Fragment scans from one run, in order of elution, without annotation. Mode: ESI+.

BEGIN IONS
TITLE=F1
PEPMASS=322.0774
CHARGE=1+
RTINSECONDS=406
281.0501 11
283.0305 12
299.0614 100
300.0613 9
END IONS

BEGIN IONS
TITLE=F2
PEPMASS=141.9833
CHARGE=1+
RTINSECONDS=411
58.9611 12
59.9307 17
60.9581 12
70.0130 14
72.9376 10
75.1001 12
79.0181 40
88.0232 17
113.9641 6
118.9674 100
END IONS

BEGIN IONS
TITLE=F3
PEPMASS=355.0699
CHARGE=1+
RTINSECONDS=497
61.0109 8
73.0471 46
79.0212 8
91.0574 100
93.0367 10
95.0159 13
131.0887 7
268.9785 11
285.0092 64
355.0696 46
END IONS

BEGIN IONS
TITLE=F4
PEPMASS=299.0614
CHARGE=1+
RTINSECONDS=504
80.9480 5
83.9241 5
115.9152 6
281.0503 10
283.0316 11
299.0612 100
END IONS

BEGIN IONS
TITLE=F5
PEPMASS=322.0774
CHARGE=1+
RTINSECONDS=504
267.0002 7
281.0495 12
283.0299 19
299.0613 100
300.0627 10
END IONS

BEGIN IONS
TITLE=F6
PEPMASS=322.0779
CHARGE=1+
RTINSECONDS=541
281.0512 13
283.0295 13
299.0613 100
300.0618 11
END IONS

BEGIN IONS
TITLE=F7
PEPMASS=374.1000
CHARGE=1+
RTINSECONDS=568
73.0472 39
91.0575 100
93.0547 21
270.9771 6
285.0105 14
286.0096 12
287.0066 37
288.0080 14
301.0597 6
357.0699 19
END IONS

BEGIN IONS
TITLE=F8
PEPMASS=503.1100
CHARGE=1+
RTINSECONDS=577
73.0472 15
91.0573 25
149.0451 17
167.0556 48
239.0954 9
281.0516 17
299.0616 100
300.0633 7
344.9768 14
415.0391 16
END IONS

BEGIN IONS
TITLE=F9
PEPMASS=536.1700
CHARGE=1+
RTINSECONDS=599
73.0471 15
91.0574 22
149.0449 17
167.0555 44
239.0953 9
281.0507 13
299.0614 100
300.0622 9
344.9767 17
415.0373 9
END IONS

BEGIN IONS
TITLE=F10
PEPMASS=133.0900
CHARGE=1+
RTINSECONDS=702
84.9323 7
89.0022 12
89.0598 100
90.9989 7
END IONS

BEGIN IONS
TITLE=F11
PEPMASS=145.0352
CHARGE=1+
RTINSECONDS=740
62.9295 5
84.9598 24
97.0076 8
121.9661 20
122.0192 100
END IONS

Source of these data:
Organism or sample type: Mus musculus
MS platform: Q Exactive
Run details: latitude and longitude as deposited: 42.06 N, 87.67 W; time: post stress; method: C18 reverse phase, positive mode, Q Exactive; sleep: sleep deprivation; extract: methanol-water (1:1); treatment: MV; material: stool; strain: C57BL/6N
Title: ONR Primary - Stool
MassIVE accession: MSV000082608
